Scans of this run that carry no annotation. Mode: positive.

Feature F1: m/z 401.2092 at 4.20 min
ions <- data.frame(mz = c(125.095, 139.076, 157.085, 158.075, 163.032, 171.094, 213.116, 223.092, 227.131, 291.195, 293.176, 383.202, 385.229, 399.229),
  i = c(98.9, 69.9, 56.1, 38.2, 53.8, 38.7, 58.4, 44.5, 100.0, 38.7, 37.6, 58.4, 72.3, 49.7))

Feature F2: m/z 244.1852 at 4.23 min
ions <- data.frame(mz = c(85.063, 179.100, 180.179, 181.171, 189.110, 190.162, 198.185, 199.190, 208.148, 208.167, 225.146, 225.171, 226.180, 227.166),
  i = c(8.6, 7.5, 16.7, 5.2, 13.3, 5.3, 7.6, 8.4, 6.4, 6.3, 5.3, 7.1, 100.0, 10.8))

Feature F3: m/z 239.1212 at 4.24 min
ions <- data.frame(mz = c(105.034, 117.091, 123.083, 127.075, 163.075, 164.077, 164.112, 193.082, 203.104, 220.129, 221.111, 221.158, 223.166, 239.125),
  i = c(2.1, 6.2, 0.7, 1.0, 21.5, 2.0, 0.6, 8.2, 1.0, 1.4, 0.8, 1.3, 0.7, 100.0))

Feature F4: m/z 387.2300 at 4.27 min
ions <- data.frame(mz = c(137.091, 155.068, 165.133, 171.100, 189.112, 225.116, 245.144, 277.182, 309.201, 369.224, 370.216, 385.181, 385.254, 387.233),
  i = c(8.5, 7.0, 7.3, 15.8, 17.1, 10.6, 10.1, 7.2, 7.0, 19.8, 7.3, 8.1, 21.4, 100.0))

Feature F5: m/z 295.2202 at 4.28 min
ions <- data.frame(mz = c(81.070, 99.083, 121.096, 125.090, 157.086, 171.095, 189.115, 195.132, 259.135, 259.210, 277.215, 278.223, 293.221, 295.224),
  i = c(24.5, 21.0, 24.5, 21.3, 24.8, 25.8, 57.3, 20.7, 23.3, 26.4, 100.0, 61.5, 35.0, 65.0))

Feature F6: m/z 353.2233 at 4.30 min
ions <- data.frame(mz = c(99.042, 111.081, 137.095, 183.097, 185.114, 222.089, 289.109, 291.190, 317.272, 333.172, 337.156, 337.219, 351.175, 351.211),
  i = c(49.6, 39.0, 47.5, 41.1, 39.7, 56.0, 37.6, 41.8, 37.6, 41.1, 41.1, 38.3, 51.1, 100.0))

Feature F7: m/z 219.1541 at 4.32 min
ions <- data.frame(mz = c(97.066, 99.082, 127.113, 145.107, 145.124, 159.118, 173.103, 175.067, 199.066, 201.148, 202.121, 202.149, 219.157),
  i = c(10.3, 7.1, 67.8, 8.9, 16.0, 7.4, 8.3, 3.2, 10.0, 100.0, 7.0, 19.4, 14.5))

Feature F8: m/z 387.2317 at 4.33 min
ions <- data.frame(mz = c(97.101, 109.104, 159.119, 163.107, 172.108, 181.081, 207.103, 227.129, 229.145, 353.244, 368.246, 369.246, 371.242, 385.268),
  i = c(93.6, 54.0, 58.9, 57.3, 63.7, 55.7, 58.1, 67.0, 69.4, 68.5, 59.7, 71.0, 100.0, 82.3))

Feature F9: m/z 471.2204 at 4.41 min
ions <- data.frame(mz = c(163.111, 221.153, 227.057, 227.128, 239.121, 240.125, 255.088, 255.156, 273.097, 291.115, 455.234, 469.244, 469.309, 471.226),
  i = c(12.4, 11.6, 16.5, 25.9, 22.5, 17.2, 17.2, 44.2, 49.6, 35.6, 15.7, 22.7, 15.9, 100.0))

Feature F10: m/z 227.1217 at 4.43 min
ions <- data.frame(mz = c(99.043, 121.104, 127.112, 135.116, 145.100, 149.061, 163.112, 173.134, 182.118, 186.127, 209.151, 209.189, 210.163, 211.132),
  i = c(39.7, 35.3, 100.0, 44.8, 21.6, 58.6, 34.5, 60.3, 34.5, 44.0, 77.6, 25.0, 41.4, 31.9))

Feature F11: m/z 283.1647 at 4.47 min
ions <- data.frame(mz = c(97.106, 107.047, 121.064, 133.062, 138.108, 143.108, 147.085, 169.173, 189.127, 223.131, 239.126, 265.252, 267.157, 281.140),
  i = c(8.5, 100.0, 9.9, 9.8, 9.0, 14.1, 11.8, 9.6, 47.8, 8.3, 8.6, 8.2, 8.8, 28.4))

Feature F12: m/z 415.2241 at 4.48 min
ions <- data.frame(mz = c(97.102, 125.094, 157.096, 169.086, 171.099, 189.110, 203.129, 227.129, 228.136, 229.139, 343.072, 379.238, 397.224, 413.217),
  i = c(34.4, 49.9, 13.9, 15.2, 24.2, 42.3, 18.1, 100.0, 18.3, 13.2, 13.6, 14.2, 14.2, 13.6))

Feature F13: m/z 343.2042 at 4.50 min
ions <- data.frame(mz = c(109.099, 149.069, 149.084, 161.098, 164.078, 171.089, 181.085, 185.134, 195.096, 237.134, 265.180, 291.115, 308.195, 343.208),
  i = c(13.2, 11.6, 13.0, 11.6, 12.8, 14.7, 16.1, 14.5, 26.0, 14.9, 13.0, 14.5, 11.6, 100.0))

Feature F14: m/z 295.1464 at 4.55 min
ions <- data.frame(mz = c(107.050, 135.082, 152.110, 169.113, 177.092, 183.096, 212.034, 258.180, 259.136, 261.161, 277.178, 277.221, 293.131, 295.150),
  i = c(12.5, 1.9, 2.9, 1.9, 3.4, 4.2, 2.0, 2.2, 2.4, 1.9, 3.3, 1.9, 3.2, 100.0))

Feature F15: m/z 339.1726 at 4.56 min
ions <- data.frame(mz = c(139.073, 143.062, 147.116, 161.059, 179.107, 182.121, 234.157, 291.186, 294.178, 299.173, 323.124, 337.195, 337.251, 339.177),
  i = c(15.3, 15.3, 15.6, 15.9, 28.8, 16.1, 19.3, 16.1, 20.4, 18.0, 15.9, 23.8, 18.0, 100.0))

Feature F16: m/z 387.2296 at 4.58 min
ions <- data.frame(mz = c(91.051, 123.043, 125.092, 139.077, 163.073, 189.077, 189.110, 237.106, 250.153, 283.180, 289.246, 351.262, 367.209, 369.226),
  i = c(37.1, 38.8, 38.3, 32.9, 30.4, 30.8, 100.0, 31.7, 32.5, 31.7, 30.4, 30.8, 35.4, 51.2))

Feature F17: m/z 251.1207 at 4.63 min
ions <- data.frame(mz = c(101.059, 123.051, 123.081, 127.106, 151.069, 163.130, 165.122, 179.107, 205.050, 206.056, 217.158, 233.162, 234.119, 249.142),
  i = c(55.6, 62.5, 55.6, 91.7, 100.0, 76.4, 63.9, 69.4, 86.2, 62.5, 61.1, 93.1, 73.6, 62.5))

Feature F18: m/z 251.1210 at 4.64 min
ions <- data.frame(mz = c(107.092, 119.025, 125.064, 147.107, 159.078, 159.112, 165.126, 175.147, 195.148, 205.045, 206.093, 233.145, 234.085, 251.124),
  i = c(6.4, 5.2, 4.9, 5.3, 6.7, 5.1, 5.2, 6.7, 4.9, 8.1, 5.8, 5.9, 6.4, 100.0))

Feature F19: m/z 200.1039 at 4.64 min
ions <- data.frame(mz = c(106.064, 113.905, 125.095, 137.092, 147.117, 167.077, 171.099, 171.133, 200.106),
  i = c(8.9, 4.1, 15.6, 10.1, 12.6, 8.5, 10.1, 8.7, 100.0))

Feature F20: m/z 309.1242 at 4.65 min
ions <- data.frame(mz = c(95.050, 124.039, 125.093, 135.081, 164.147, 193.117, 231.138, 257.184, 264.106, 275.200, 279.099, 282.097, 291.190, 293.207),
  i = c(39.1, 32.3, 33.8, 59.2, 37.0, 34.9, 36.5, 45.5, 32.3, 100.0, 34.4, 30.7, 37.0, 84.7))

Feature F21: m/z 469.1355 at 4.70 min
ions <- data.frame(mz = c(85.067, 156.071, 167.104, 195.091, 239.118, 252.128, 265.140, 285.185, 305.182, 351.216, 423.190, 451.244, 453.255, 467.276),
  i = c(74.7, 64.9, 66.0, 68.2, 83.6, 74.7, 81.3, 75.9, 90.1, 67.0, 70.4, 70.4, 85.7, 100.0))

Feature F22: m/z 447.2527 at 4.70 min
ions <- data.frame(mz = c(107.046, 107.084, 153.129, 165.097, 227.126, 241.143, 245.138, 246.142, 259.152, 393.106, 411.244, 429.245, 430.250, 431.252),
  i = c(9.5, 10.0, 8.7, 8.6, 74.9, 97.9, 24.9, 11.1, 31.6, 8.6, 39.7, 100.0, 27.8, 14.3))

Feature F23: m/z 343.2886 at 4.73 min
ions <- data.frame(mz = c(161.109, 164.106, 179.110, 189.109, 223.139, 240.233, 241.224, 245.068, 273.186, 299.198, 307.150, 311.188, 325.241, 343.291),
  i = c(5.7, 4.9, 8.5, 5.5, 6.6, 100.0, 11.8, 5.4, 5.3, 5.3, 5.2, 6.8, 6.4, 22.1))

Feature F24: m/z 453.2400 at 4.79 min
ions <- data.frame(mz = c(123.041, 142.094, 209.140, 212.100, 215.074, 249.110, 267.117, 325.162, 373.221, 433.254, 451.227, 451.262, 451.309, 453.246),
  i = c(5.7, 3.9, 3.5, 3.5, 3.5, 3.5, 6.1, 4.6, 4.4, 3.6, 10.2, 14.4, 4.5, 100.0))

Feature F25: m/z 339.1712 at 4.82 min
ions <- data.frame(mz = c(135.068, 165.055, 189.130, 217.083, 241.133, 244.170, 281.137, 293.134, 304.141, 319.226, 321.257, 337.100, 337.199, 339.175),
  i = c(5.0, 5.5, 9.2, 5.2, 6.1, 5.8, 5.2, 12.4, 6.5, 10.8, 6.8, 8.2, 14.7, 100.0))

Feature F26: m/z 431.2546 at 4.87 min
ions <- data.frame(mz = c(123.083, 151.080, 213.109, 217.108, 227.090, 227.124, 231.134, 233.107, 243.164, 245.133, 273.163, 413.252, 414.257, 415.233),
  i = c(19.4, 31.2, 20.3, 21.7, 19.4, 100.0, 30.9, 27.1, 48.9, 92.9, 36.9, 90.6, 36.3, 30.9))

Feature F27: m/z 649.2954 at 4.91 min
ions <- data.frame(mz = c(155.070, 156.073, 217.108, 218.111, 257.099, 335.181, 347.189, 371.164, 379.243, 397.224, 451.247, 605.272, 631.337, 647.432),
  i = c(100.0, 20.1, 75.1, 25.2, 21.5, 24.6, 22.6, 26.7, 19.2, 21.8, 18.6, 24.9, 19.8, 20.1))

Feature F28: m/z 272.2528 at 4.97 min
ions <- data.frame(mz = c(93.069, 109.100, 125.083, 145.110, 155.072, 175.153, 224.240, 236.228, 237.238, 254.169, 254.248, 255.162, 255.253, 272.255),
  i = c(3.5, 2.4, 2.2, 2.3, 2.4, 2.3, 8.0, 3.6, 4.7, 2.1, 100.0, 4.2, 15.1, 11.2))

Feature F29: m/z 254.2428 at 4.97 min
ions <- data.frame(mz = c(95.083, 107.085, 121.075, 138.083, 153.126, 163.157, 188.991, 195.086, 219.200, 227.122, 235.118, 236.220, 237.214, 254.245),
  i = c(6.4, 5.1, 5.4, 5.4, 6.8, 5.5, 4.2, 5.3, 7.8, 13.0, 5.5, 9.5, 6.6, 100.0))

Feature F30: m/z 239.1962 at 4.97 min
ions <- data.frame(mz = c(87.078, 95.089, 163.071, 166.133, 169.159, 175.106, 175.159, 178.131, 181.110, 193.121, 203.181, 211.204, 217.079, 220.951),
  i = c(39.0, 41.5, 38.3, 33.8, 32.5, 40.9, 35.7, 39.6, 34.4, 37.0, 38.3, 100.0, 30.5, 32.5))

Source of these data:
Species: Mus musculus
MS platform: maXis
Preparation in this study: Mouse samples and SA113 culture extracts (EtOAc/CHCl3 or MeOH) analysed by LC-MS on a maXis qTOF instrument.
Group: G2
Study: Staphylococcus aureus SA113 - Mice atopic dermatitis experiments
Repository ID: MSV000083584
